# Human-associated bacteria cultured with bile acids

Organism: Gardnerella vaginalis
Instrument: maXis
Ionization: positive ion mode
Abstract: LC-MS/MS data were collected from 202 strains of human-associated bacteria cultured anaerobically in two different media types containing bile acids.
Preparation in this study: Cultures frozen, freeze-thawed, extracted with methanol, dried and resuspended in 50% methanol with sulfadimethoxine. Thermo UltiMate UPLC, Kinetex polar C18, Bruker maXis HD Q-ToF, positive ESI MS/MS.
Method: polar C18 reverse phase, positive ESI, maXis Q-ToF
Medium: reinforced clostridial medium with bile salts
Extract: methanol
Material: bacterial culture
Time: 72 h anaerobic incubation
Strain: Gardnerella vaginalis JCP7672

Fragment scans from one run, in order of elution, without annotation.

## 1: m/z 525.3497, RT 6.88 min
90.9742 9
158.9655 9
174.9531 6
179.0998 6
181.0894 10
184.8878 15
212.9250 5
250.1771 6
306.9362 9
311.3048 11
312.2957 9
320.8661 9
385.2767 8
393.2124 7
403.2354 10
429.1931 8
436.1875 10
455.2491 5
459.3428 5
480.9299 6
505.3310 10
522.5942 47
523.2814 12
523.3224 7
523.5947 26
525.3500 100

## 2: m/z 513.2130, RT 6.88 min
85.1027 10
88.0721 7
90.9767 9
128.9523 6
139.0372 9
173.0607 11
184.8922 9
190.9867 5
222.9068 13
227.1184 8
228.2345 9
241.0701 8
256.2624 83
257.2672 17
258.2710 9
259.1129 8
262.8634 5
264.9229 10
274.2709 13
283.2651 100
284.2634 52
311.2881 37
377.2556 10
395.0387 11
429.2322 12
461.7860 9
493.2392 12
502.3966 11
510.2603 8
511.2619 7
513.2105 16

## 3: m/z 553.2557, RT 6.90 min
80.9469 5
90.9772 7
139.0909 5
147.9979 5
150.0615 3
172.0384 5
183.1134 2
200.9541 3
210.0517 2
216.0692 3
216.9228 6
223.0729 3
237.1120 4
257.1043 3
283.9716 3
285.1119 4
298.3536 4
303.1115 4
305.0271 3
356.0640 2
415.2983 3
416.2881 4
418.9845 3
419.1851 6
420.1878 4
438.2686 6
484.9706 3
507.3258 4
513.2631 3
519.3635 2
546.3299 4
550.3358 3
550.6255 90
550.7699 4
551.6282 47
553.2567 100

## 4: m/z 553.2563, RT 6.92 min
90.9777 8
128.9583 3
162.9172 2
207.1366 2
208.9653 2
216.9218 3
226.9512 2
259.1118 2
280.2664 1
285.1066 1
298.3463 1
299.0564 1
299.3410 3
313.0105 2
319.2313 1
320.0611 3
325.1646 2
330.1483 2
345.0233 2
416.9683 2
419.1864 7
420.1742 2
423.1853 1
435.2567 2
438.2656 1
451.8036 2
489.2894 2
519.3151 2
550.5500 2
550.6298 47
551.1294 2
551.2396 1
551.3287 2
551.3611 2
551.6360 16
553.2567 100

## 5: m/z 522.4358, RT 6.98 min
110.0709 46
140.0712 65
158.9618 100
162.9943 50
183.0907 60
184.8962 57
195.0975 39
202.9021 43
218.9192 50
248.1084 44
252.8849 61
259.2852 37
274.2729 41
320.8624 39
325.0638 34
401.2236 55
403.1673 51
409.0406 26
419.3149 34
458.2641 29
477.2197 44

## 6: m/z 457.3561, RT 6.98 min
142.9475 77
158.9655 100
166.1206 77
184.8941 85
184.9785 52
185.8905 100
218.2063 44
227.2069 76
234.1178 44
252.8708 44
283.2709 98
287.1250 63
313.1447 69
328.9349 66
417.2147 84
455.3444 100
455.4330 68

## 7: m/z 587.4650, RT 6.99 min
83.0608 100
90.9760 13
119.0075 12
133.0877 9
146.1190 17
158.9441 7
160.9649 9
190.9196 10
200.9553 8
201.0474 7
227.1300 9
228.1376 11
250.1845 8
252.8941 16
268.0612 12
301.2938 8
311.2919 9
317.2037 10
344.2193 11
352.8011 10
372.2756 9
383.2519 7
385.1740 8
392.0663 10
402.2774 8
453.2624 11
455.3329 15
456.3908 8
488.3157 11
511.2776 8
521.3076 11
527.3876 9
554.3671 11
584.8913 10
585.1911 10
585.4574 16

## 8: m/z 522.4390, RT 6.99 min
83.0854 70
133.1021 40
182.8989 54
184.8784 70
185.8921 98
202.9016 58
213.0079 66
213.0567 100
230.9772 62
241.2685 68
247.0334 74
249.1827 58
252.8749 78
265.1144 68
268.8940 50
277.1478 56
281.8030 82
320.0368 48
410.3785 82
420.9760 46
423.2333 62
455.2154 58
458.5117 66
491.3308 46
519.3317 76
519.3875 80

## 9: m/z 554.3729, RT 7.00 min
80.9498 8
90.9764 22
155.1511 9
158.9635 21
165.0905 9
200.9467 11
216.9239 37
226.9563 8
252.8627 9
264.8849 8
265.2675 7
272.0722 14
283.2646 19
307.9289 7
321.8618 7
355.0645 5
374.9106 6
378.9168 7
403.6745 13
419.1745 8
423.3100 7
453.3363 13
473.4034 8
485.3472 8
486.9871 14
493.3039 11
494.2325 6
507.2198 6
539.2729 5
550.5634 6
550.6097 10
551.6374 79
552.5611 7
552.6019 8
552.6345 7
554.3733 100

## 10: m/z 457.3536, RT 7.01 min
147.0786 6
182.8862 5
184.8878 22
185.0200 4
226.9506 6
237.0126 5
252.8788 6
315.1607 5
369.1352 6
437.2065 5
439.2055 6
454.3746 6
455.2935 7
457.3500 100
